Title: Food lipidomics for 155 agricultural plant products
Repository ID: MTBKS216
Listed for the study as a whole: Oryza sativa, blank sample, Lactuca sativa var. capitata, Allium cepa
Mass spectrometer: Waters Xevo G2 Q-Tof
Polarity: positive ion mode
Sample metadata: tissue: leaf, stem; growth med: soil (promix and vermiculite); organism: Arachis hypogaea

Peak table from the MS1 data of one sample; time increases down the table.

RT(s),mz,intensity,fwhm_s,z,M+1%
539,993.863,3.8e2,7,-,-
539,907.765,3.3e2,10,-,-
540,832.780,9.5e2,4,-,-
540,707.648,8.4e2,5,-,-
540,1368.237,4.4e2,5,-,-
540,1126.894,3.4e2,6,-,-
540,979.842,3.3e2,7,-,-
540,838.822,5.2e2,7,-,-
540,1125.910,4.3e2,5,-,-
540,718.538,4.3e2,7,-,-
540,879.806,3.4e2,5,-,-
540,889.545,3.3e2,4,-,-
540,118.084,3.3e2,4,-,-
541,720.676,6.7e2,6,-,-
541,680.639,6.4e2,6,-,-
541,681.629,6.3e2,5,-,-
542,688.700,1.4e3,6,-,-
542,358.368,1.1e3,4,-,-
542,697.600,6.8e2,5,-,-
542,714.512,6.5e2,5,-,-
542,169.137,6.5e2,16,-,-
542,831.774,6.2e2,7,-,-
542,816.768,4.6e2,6,-,-
542,279.157,4.2e2,8,-,-
542,562.529,4.0e2,6,-,-
542,964.810,3.6e2,5,-,-
542,199.172,3.4e2,4,-,-
542,690.513,1.1e3,9,-,-
542,427.378,5.6e2,4,-,-
542,688.479,3.8e2,5,-,-
542,301.218,3.5e2,4,-,-
542,396.375,3.5e2,4,-,-
542,675.606,3.4e2,9,-,-
543,864.799,7.0e2,12,-,-
543,689.688,5.0e2,7,-,-
543,824.775,4.3e2,5,-,-
543,692.519,3.6e2,10,-,-
544,940.830,1.5e3,5,-,-
544,848.784,9.3e2,2,-,-
544,714.505,6.9e2,13,-,-
544,734.686,6.1e2,3,-,-
544,822.797,4.6e2,6,-,-
544,151.124,4.2e2,7,-,-
544,449.334,3.5e2,4,-,-
544,690.504,1.0e3,7,-,-
544,783.706,1.0e3,5,1,68
544,203.180,3.8e2,4,-,-
544,791.728,3.6e2,5,-,-
545,904.831,1.1e3,8,1,40
545,714.690,9.5e2,4,-,-
545,980.869,6.0e2,5,-,-
545,868.623,5.5e2,4,-,-
545,942.848,4.4e2,8,-,-
545,759.568,4.3e2,8,-,-
545,945.859,4.2e2,8,1,50
545,870.600,3.8e2,4,-,-
545,183.151,3.7e2,3,-,-
545,811.758,3.6e2,3,-,-
545,941.828,1.5e3,5,-,-
545,792.757,1.2e3,7,1,63
545,869.622,1.0e3,4,-,-
545,500.522,5.8e2,5,-,-
545,1018.894,5.6e2,5,1,52
545,867.622,5.5e2,3,-,-
545,501.517,5.5e2,4,-,-
546,944.840,9.6e2,2,-,-
546,690.529,6.8e2,4,-,-
546,738.729,6.6e2,6,-,-
546,217.198,5.4e2,8,-,-
546,799.683,4.5e2,3,-,-
546,865.777,3.4e2,5,-,-
546,806.781,1.2e3,4,1,64
546,738.711,1.1e3,9,-,-
546,217.192,4.7e2,5,-,-
546,190.963,4.4e2,5,-,-
547,170.129,1.2e3,25,-,-
547,951.850,6.1e2,4,1,75
547,125.103,5.8e2,3,-,-
547,953.870,4.5e2,5,1,55
547,849.786,4.0e2,5,-,-
547,877.818,3.8e2,4,-,-
547,969.871,1.3e3,4,1,76
547,807.768,8.7e2,3,-,-
547,943.851,8.4e2,6,-,-
547,188.954,5.4e2,3,-,-
547,834.790,4.7e2,5,-,-
547,716.528,3.9e2,4,-,-
547,971.899,3.7e2,4,-,-
548,871.586,1.0e3,5,1,66
548,944.869,8.2e2,3,-,-
548,944.802,5.0e2,4,-,-
548,934.812,4.7e2,4,-,-
548,688.508,3.8e2,10,-,-
548,822.764,3.7e2,5,-,-
548,191.178,3.4e2,9,-,-
549,982.860,3.8e2,3,-,-
549,884.812,1.5e3,4,1,40
549,883.799,1.3e3,4,-,-
549,933.648,7.6e2,2,-,-
549,870.799,5.3e2,4,-,-
549,932.645,4.2e2,5,-,-
549,419.313,4.2e2,5,-,-
549,898.790,4.1e2,3,-,-
550,1004.843,1.5e3,7,-,-
550,111.094,7.6e2,7,-,-
550,890.833,7.3e2,6,1,56
550,848.756,5.9e2,5,-,-
550,562.539,4.6e2,6,-,-
550,740.712,3.8e2,7,-,-
550,847.724,3.5e2,6,-,-
550,828.804,3.3e2,4,-,-
551,128.107,6.3e2,9,-,-
551,848.737,6.0e2,4,-,-
551,690.498,8.2e2,5,1,66
551,829.778,5.0e2,2,-,-
551,931.652,4.6e2,4,-,-
551,125.108,4.2e2,5,-,-
551,716.514,3.2e2,2,-,-
551,1034.819,7.7e2,4,-,-
551,978.869,7.5e2,4,-,-
551,546.509,6.7e2,4,-,-
551,890.811,6.2e2,8,-,-
551,969.835,5.9e2,3,-,-
551,1008.894,4.1e2,4,-,-
551,696.656,3.5e2,6,-,-
552,384.370,1.6e3,7,-,-
552,871.809,9.4e2,8,-,-
552,188.953,8.0e2,2,-,-
552,967.859,6.4e2,2,-,-
552,169.135,6.6e2,2,-,-
552,933.634,6.2e2,3,-,-
552,894.844,5.4e2,6,-,-
552,722.659,5.4e2,8,-,-
552,738.721,5.3e2,6,-,-
552,691.519,4.7e2,6,-,-
552,1021.884,4.6e2,1,-,-
552,392.285,3.6e2,3,-,-
552,695.460,3.6e2,25,-,-
552,708.669,3.4e2,5,-,-
553,747.613,1.1e3,6,-,-
553,748.617,9.7e2,3,-,-
553,854.809,9.0e2,5,-,-
553,536.449,8.1e2,3,-,-
553,1005.848,6.8e2,7,-,-
553,902.825,5.1e2,2,-,-
553,855.799,3.9e2,6,-,-
553,857.779,3.3e2,7,-,-
553,681.629,1.7e3,5,1,40
553,966.845,1.2e3,7,-,-
553,872.800,8.0e2,6,-,-
553,1007.860,4.9e2,5,-,-
553,858.800,4.3e2,3,-,-
554,893.539,9.9e2,11,-,-
554,980.867,7.4e2,8,1,54
554,919.643,7.4e2,3,1,43
554,968.862,5.6e2,4,-,-
554,279.161,3.9e2,11,-,-
555,149.026,9.9e2,4,-,-
555,301.220,7.3e2,5,-,-
555,893.828,4.5e2,6,-,-
555,1006.880,3.3e2,3,-,-
556,758.566,6.4e2,23,-,-
556,188.962,6.3e2,5,-,-
556,1036.889,4.3e2,4,-,-
556,395.369,1.4e3,8,-,-
556,728.723,1.2e3,5,-,-
556,880.839,7.3e2,4,-,-
556,1083.709,4.8e2,5,-,-
556,1020.877,4.8e2,7,-,-
556,894.549,4.7e2,5,-,-
557,879.820,1.4e3,8,1,33
557,151.124,4.7e2,4,-,-
557,1062.885,3.8e2,8,-,-
557,689.494,3.8e2,4,-,-
557,207.159,3.7e2,8,-,-
557,1050.922,3.7e2,4,-,-
557,871.571,1.0e3,15,-,-
557,1035.882,9.5e2,5,-,-
557,720.670,5.1e2,2,-,-
557,483.489,4.8e2,4,-,-
557,996.848,4.1e2,7,-,-
557,714.471,3.4e2,5,-,-
557,1032.935,3.2e2,5,-,-
558,831.716,1.3e3,3,-,-
558,996.868,8.7e2,4,1,82
558,920.847,5.3e2,4,-,-
558,431.358,4.5e2,3,-,-
558,423.407,4.0e2,4,-,-
558,830.678,3.9e2,5,-,-
559,996.899,6.7e2,7,-,-
559,1123.947,4.7e2,3,-,-
559,829.699,4.1e2,5,-,-
559,1052.897,3.4e2,4,-,-
559,878.825,1.6e3,6,-,-
559,188.959,8.4e2,15,-,-
559,118.085,6.2e2,4,-,-
559,680.623,4.5e2,4,-,-
559,758.582,4.2e2,6,-,-
559,779.745,1.3e3,7,-,-
559,995.854,1.1e3,7,-,-
